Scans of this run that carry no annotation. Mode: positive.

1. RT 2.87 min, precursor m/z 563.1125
ABUNDANT (>30%): [563.111]
LESS ABUNDANT (5-30%): [561.273 559.591 519.119 493.078 474.140 435.127 434.121 393.016 376.084 366.297 364.086 282.069 264.026]

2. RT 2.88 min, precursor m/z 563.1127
ABUNDANT (>30%): [563.113 434.122]
LESS ABUNDANT (5-30%): [519.122 437.127 436.120 435.127 394.015 392.111 385.054 376.080 365.085 364.082 264.027 200.041]

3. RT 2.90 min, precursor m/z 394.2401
ABUNDANT (>30%): [394.240 376.231]
LESS ABUNDANT (5-30%): [378.232 377.233 358.218 211.154 152.052 140.052 139.056 97.009]
LOW ABUNDANCE (<5%): [359.222 175.070 137.044 99.025]

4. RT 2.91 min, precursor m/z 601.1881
ABUNDANT (>30%): [601.186 200.036 182.027]
LESS ABUNDANT (5-30%): [599.437 502.798 402.162 384.151 218.047 214.048 188.124 186.148 183.027 138.089 136.031]

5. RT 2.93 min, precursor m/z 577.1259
ABUNDANT (>30%): [577.127 448.140]
LESS ABUNDANT (5-30%): [575.247 533.153 461.077 449.143 406.129 377.084 376.084 278.045 200.037 191.128 190.014 182.026]

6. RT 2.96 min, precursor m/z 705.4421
ABUNDANT (>30%): [705.442 336.177]
LESS ABUNDANT (5-30%): [687.419 525.365 507.305 445.240 444.235 433.242 322.162 304.154 296.190 172.132 154.120 140.109]

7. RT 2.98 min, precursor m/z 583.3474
ABUNDANT (>30%): [566.322 164.105]
LESS ABUNDANT (5-30%): [568.324 567.321 453.235 435.263 373.234 355.221 244.133 196.131 150.094 133.087 132.076 121.063]

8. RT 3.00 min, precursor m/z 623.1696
ABUNDANT (>30%): [623.169 434.161]
LESS ABUNDANT (5-30%): [621.413 435.160 413.978 382.092 364.115 363.103 362.098 264.068 211.996]
LOW ABUNDANCE (<5%): [563.146 436.160 193.087]

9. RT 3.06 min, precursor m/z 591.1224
ABUNDANT (>30%): [591.121 214.052 196.042 190.016 172.005]
LESS ABUNDANT (5-30%): [519.064 402.108 384.102 380.069 378.076 215.055 197.046 178.030 150.036]

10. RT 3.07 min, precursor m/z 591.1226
ABUNDANT (>30%): [591.123 214.052 196.042 190.017]
LESS ABUNDANT (5-30%): [402.111 384.104 378.075 216.050 215.055 197.043 178.028 172.006 150.038 107.085]

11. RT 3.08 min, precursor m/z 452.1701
ABUNDANT (>30%): [452.171]
LESS ABUNDANT (5-30%): [450.278 450.204 449.214 378.071 344.213 228.134 214.050 196.046 179.041 145.095 142.075 138.089 136.072]

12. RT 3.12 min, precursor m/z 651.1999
ABUNDANT (>30%): [651.199 434.158]
LESS ABUNDANT (5-30%): [649.076 625.751 613.102 436.154 435.165 424.140 424.111 400.057 376.120 266.030 211.996 207.102]

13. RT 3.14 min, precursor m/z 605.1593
ABUNDANT (>30%): [605.159 406.128]
LESS ABUNDANT (5-30%): [603.131 562.151 561.171 407.130 363.145 362.136 336.084 304.098 222.017 208.098 207.097]
LOW ABUNDANCE (<5%): [170.119]

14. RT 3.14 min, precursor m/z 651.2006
ABUNDANT (>30%): [651.202 434.158]
LESS ABUNDANT (5-30%): [649.082 563.148 436.156 435.163 424.136 424.094 406.127 400.066 376.118 250.054 240.029 211.996]

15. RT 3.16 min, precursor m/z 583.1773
ABUNDANT (>30%): [583.177 200.037 182.026]
LESS ABUNDANT (5-30%): [384.144 202.034 201.038 184.035 183.031 167.108 164.013 121.101]
LOW ABUNDANCE (<5%): [368.124 366.133 105.071]

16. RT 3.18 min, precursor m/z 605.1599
ABUNDANT (>30%): [605.159 406.128]
LESS ABUNDANT (5-30%): [408.128 407.131 363.141 362.139 336.087 222.020 207.099]
LOW ABUNDANCE (<5%): [562.177 561.169 535.113 219.099 178.029]

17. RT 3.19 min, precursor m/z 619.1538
ABUNDANT (>30%): [619.155 200.037 182.026]
LESS ABUNDANT (5-30%): [616.429 563.092 218.047 202.121 183.030 164.016 157.077 149.090 136.024 122.101 105.071]

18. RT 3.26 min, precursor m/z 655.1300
ABUNDANT (>30%): [655.130 200.037 182.025]
LESS ABUNDANT (5-30%): [218.047 201.041]
LOW ABUNDANCE (<5%): [652.208 578.640 490.213 442.101 440.091 398.216 395.257 355.166 216.100]

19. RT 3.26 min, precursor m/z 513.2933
ABUNDANT (>30%): [513.294 361.210 359.192]
LESS ABUNDANT (5-30%): [510.269 485.208 365.211 362.202 360.195 345.176 339.237 329.130 221.049 168.099 105.070]

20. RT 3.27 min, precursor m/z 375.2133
ABUNDANT (>30%): [242.174 100.113]
LESS ABUNDANT (5-30%): [375.209 358.218 244.179 243.175 242.146 229.155 228.161 215.181 215.148 214.180 200.164 101.117]

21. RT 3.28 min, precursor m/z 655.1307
ABUNDANT (>30%): [200.038 182.026]
LESS ABUNDANT (5-30%): [655.130 218.048 201.041 183.032 159.074]
LOW ABUNDANCE (<5%): [458.093 440.089 193.049 160.005 157.076 136.021 121.099]

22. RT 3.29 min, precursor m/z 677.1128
ABUNDANT (>30%): [677.114 641.126 426.092 424.090 240.029]
LESS ABUNDANT (5-30%): [675.103 540.118 445.106 442.102 425.102 382.102 381.112 380.100 241.033]

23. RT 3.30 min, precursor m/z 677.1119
ABUNDANT (>30%): [677.112 641.131 442.103 424.093 240.029]
LESS ABUNDANT (5-30%): [642.136 597.141 539.107 444.097 426.098 425.097 380.105 242.025 241.031]

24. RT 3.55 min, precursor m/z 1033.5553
ABUNDANT (>30%): [1016.549 1015.544 420.191 243.113 215.119 150.091]
LESS ABUNDANT (5-30%): [1017.551 421.190 326.150 295.164 268.132 244.116 212.164 187.120]

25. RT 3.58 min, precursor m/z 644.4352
ABUNDANT (>30%): [644.433]
LESS ABUNDANT (5-30%): [642.326 641.139 453.112 452.104 431.147 402.008 366.175 335.191 310.198 225.148 167.104]
LOW ABUNDANCE (<5%): [380.266 379.259]

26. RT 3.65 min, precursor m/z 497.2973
ABUNDANT (>30%): [497.300 495.285 343.197]
LESS ABUNDANT (5-30%): [495.395 361.208 361.150 359.193 325.251 264.124 257.067 183.921 153.070 131.092 105.068]

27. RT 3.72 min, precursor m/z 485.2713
ABUNDANT (>30%): [485.271]
LESS ABUNDANT (5-30%): [483.283 457.229 389.184 311.183 273.965 196.023 165.126 136.075 105.065]
LOW ABUNDANCE (<5%): [196.043]

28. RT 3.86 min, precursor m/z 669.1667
ABUNDANT (>30%): [669.163 454.124 452.126]
LESS ABUNDANT (5-30%): [612.136 611.127 455.125 453.130 442.101 424.092 418.158 364.117 251.056 240.031 182.030]

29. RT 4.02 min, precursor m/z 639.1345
ABUNDANT (>30%): [200.034 184.041]
LESS ABUNDANT (5-30%): [639.136 637.300 424.098 219.048 218.048 201.029 186.039 185.042 183.068 183.031 182.026 166.029]

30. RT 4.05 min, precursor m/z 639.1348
ABUNDANT (>30%): [200.038 184.043 182.026]
LESS ABUNDANT (5-30%): [639.139 637.304 636.373 219.051 218.048 185.043 166.030 160.005 136.022]
LOW ABUNDANCE (<5%): [424.094 422.092]

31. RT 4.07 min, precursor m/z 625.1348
ABUNDANT (>30%): [625.128 623.128 426.097 424.094 390.135 222.019]
LESS ABUNDANT (5-30%): [589.159 553.084 427.093 425.099 391.137 380.102 346.141 223.027]

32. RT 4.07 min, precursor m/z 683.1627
ABUNDANT (>30%): [683.158 200.036 182.027]
LESS ABUNDANT (5-30%): [520.587 228.068 218.047 210.056 202.040 201.039 188.037 184.018 183.031 136.019 130.000]

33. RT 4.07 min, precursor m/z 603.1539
ABUNDANT (>30%): [601.148 200.036 182.026]
LESS ABUNDANT (5-30%): [603.149 423.199 404.127 402.108 384.107 224.164 202.031 183.032 138.014 124.121 121.099]

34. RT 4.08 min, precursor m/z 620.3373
ABUNDANT (>30%): [425.100 424.092 380.104 200.037]
LESS ABUNDANT (5-30%): [620.338 586.321 559.289 553.075 455.988 424.012 390.123 182.026 173.125 165.092]

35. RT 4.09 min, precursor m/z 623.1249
ABUNDANT (>30%): [623.125 424.095 222.019]
LESS ABUNDANT (5-30%): [427.094 426.091 425.095 390.130 388.115 382.101 380.104 368.056 223.024 183.031]
LOW ABUNDANCE (<5%): [366.050]

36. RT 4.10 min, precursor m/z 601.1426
ABUNDANT (>30%): [601.144 200.036 182.027]
LESS ABUNDANT (5-30%): [599.429 402.113 224.167 218.048 201.038 199.091 184.016 183.028 164.016 122.104 121.102]

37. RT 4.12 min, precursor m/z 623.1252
ABUNDANT (>30%): [623.124 424.095]
LESS ABUNDANT (5-30%): [579.132 553.078 426.094 425.098 380.105 224.013 222.019 200.039]
LOW ABUNDANCE (<5%): [366.052 225.055 223.024 178.028]

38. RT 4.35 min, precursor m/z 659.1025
ABUNDANT (>30%): [659.100 623.125 424.095 222.019]
LESS ABUNDANT (5-30%): [625.124 624.130 581.128 553.080 494.153 427.093 426.093 425.099 380.105 223.019]

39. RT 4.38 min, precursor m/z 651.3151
ABUNDANT (>30%): [651.311]
LESS ABUNDANT (5-30%): [639.119 637.121 623.132 577.287 576.281 543.191 433.207 336.155 313.101 296.165 200.038 182.025 173.106]

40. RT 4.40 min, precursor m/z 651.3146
ABUNDANT (>30%): [651.313]
LESS ABUNDANT (5-30%): [637.124 594.290 576.290 434.212 433.208 281.124 268.174 182.024]
LOW ABUNDANCE (<5%): [529.220 385.200 354.149 296.166 229.061]

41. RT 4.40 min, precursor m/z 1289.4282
ABUNDANT (>30%): [661.101 660.106 659.104]
LESS ABUNDANT (5-30%): [664.110 663.099 662.103 661.022 626.128 625.128 624.136 623.125]
LOW ABUNDANCE (<5%): [640.135 639.128 424.095]

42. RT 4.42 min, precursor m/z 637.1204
ABUNDANT (>30%): [637.119 200.036 182.026]
LESS ABUNDANT (5-30%): [621.104 440.079 295.118 202.038 201.037 183.028 164.018 157.081 117.049 116.003 105.070]

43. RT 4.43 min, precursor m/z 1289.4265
ABUNDANT (>30%): [661.098 660.105 659.103]
LESS ABUNDANT (5-30%): [665.081 664.101 663.096 662.103 659.012 625.129 624.134 623.126]
LOW ABUNDANCE (<5%): [823.457 668.291 661.507]

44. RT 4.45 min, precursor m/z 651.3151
ABUNDANT (>30%): [651.314]
LESS ABUNDANT (5-30%): [576.282 434.213 433.208]
LOW ABUNDANCE (<5%): [648.809 594.292 593.303 530.212 529.203 513.213 336.157 297.164 296.165 268.165]

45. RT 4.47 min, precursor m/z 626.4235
ABUNDANT (>30%): [626.424 554.296 334.179 268.169 237.123 172.110 162.090 134.095]
LESS ABUNDANT (5-30%): [504.283 393.214 316.164 296.159 219.113 191.114]

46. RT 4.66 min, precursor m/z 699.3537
ABUNDANT (>30%): [699.353]
LESS ABUNDANT (5-30%): [697.178 674.364 621.817 554.292 524.265 406.213 369.173 368.660 360.658 359.670 295.152 217.095 190.086]

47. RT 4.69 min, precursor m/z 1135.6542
ABUNDANT (>30%): [703.368 702.361]
LESS ABUNDANT (5-30%): [704.364 703.285 702.471 702.265 458.275 457.281 456.283]
LOW ABUNDANCE (<5%): [705.370]

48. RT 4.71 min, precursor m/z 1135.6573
ABUNDANT (>30%): [703.366 702.362]
LESS ABUNDANT (5-30%): [704.365 458.277 457.286 456.286]

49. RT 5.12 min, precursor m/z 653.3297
ABUNDANT (>30%): [653.331]
LESS ABUNDANT (5-30%): [651.304 650.301 597.311 579.293 578.296 521.229 436.228 435.224 338.172 320.163 201.041 195.049 185.133]

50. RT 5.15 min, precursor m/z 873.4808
ABUNDANT (>30%): [873.485 457.239]
LESS ABUNDANT (5-30%): [700.394 699.401 543.296 533.171 503.336 458.245 458.200 457.186 439.228]

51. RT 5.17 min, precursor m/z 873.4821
ABUNDANT (>30%): [873.481 457.239]
LESS ABUNDANT (5-30%): [699.389 458.242 440.233 439.230 283.151]
LOW ABUNDANCE (<5%): [700.400 553.389 503.330 459.249 456.461 315.152 111.035]

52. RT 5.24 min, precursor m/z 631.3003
ABUNDANT (>30%): [631.301]
LESS ABUNDANT (5-30%): [597.333 595.323 573.338 559.344 537.359 325.212 306.064 237.125 235.138 212.127 196.133 168.140 166.124]

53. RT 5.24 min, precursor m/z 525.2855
ABUNDANT (>30%): [525.285 507.269]
LESS ABUNDANT (5-30%): [509.285 508.279 496.255 495.276 477.262 471.205 438.230 437.233 435.253 434.245 405.208 386.192]

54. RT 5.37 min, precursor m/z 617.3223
ABUNDANT (>30%): [244.132]
LESS ABUNDANT (5-30%): [617.318 599.346 598.345 356.225 355.220 355.163 288.155 266.175 245.136]
LOW ABUNDANCE (<5%): [356.159 189.058 156.079 134.095]

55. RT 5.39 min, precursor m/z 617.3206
ABUNDANT (>30%): [615.350 598.349 355.224 355.160 244.133]
LESS ABUNDANT (5-30%): [614.830 599.351 498.227 288.153 266.115 262.136 248.162 245.140 134.094]

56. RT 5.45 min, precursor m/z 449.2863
ABUNDANT (>30%): [449.287]
LESS ABUNDANT (5-30%): [337.160 277.212 243.120 215.086 188.060 171.116 171.062 107.087]
LOW ABUNDANCE (<5%): [348.197 217.012 152.982 142.061 142.025]

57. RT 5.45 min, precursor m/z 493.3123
ABUNDANT (>30%): [493.311]
LESS ABUNDANT (5-30%): [473.338 387.171 376.814 190.086 186.083 171.059 127.038 113.068]
LOW ABUNDANCE (<5%): [381.195 232.095]

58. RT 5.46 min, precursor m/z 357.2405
ABUNDANT (>30%): [357.238 313.165 306.212 237.085 227.179 181.091 160.067 159.117 152.054 140.048 133.069 123.080 105.069 103.053]

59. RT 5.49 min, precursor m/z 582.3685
ABUNDANT (>30%): [582.366]
LESS ABUNDANT (5-30%): [520.251 509.264 347.164 337.193 331.171 315.177 243.116 232.087 200.096 171.061 159.114 155.063 128.149]

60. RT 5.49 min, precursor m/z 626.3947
ABUNDANT (>30%): [626.395]
LESS ABUNDANT (5-30%): [466.771 375.200 326.139 289.937 155.066 121.099]
LOW ABUNDANCE (<5%): [624.260 469.238 287.134]

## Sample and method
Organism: Alcyonacea (coral)
Mass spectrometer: maXis 4G
Preparation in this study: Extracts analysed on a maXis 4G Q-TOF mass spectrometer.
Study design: Extracts of coral samples and some cyanobacterial collections were profiled by LC-MS/MS for a GNPS molecular networking survey.
Sample: material: coral extract; method: maXis 4G, LC-MS/MS
Study: SIO coral
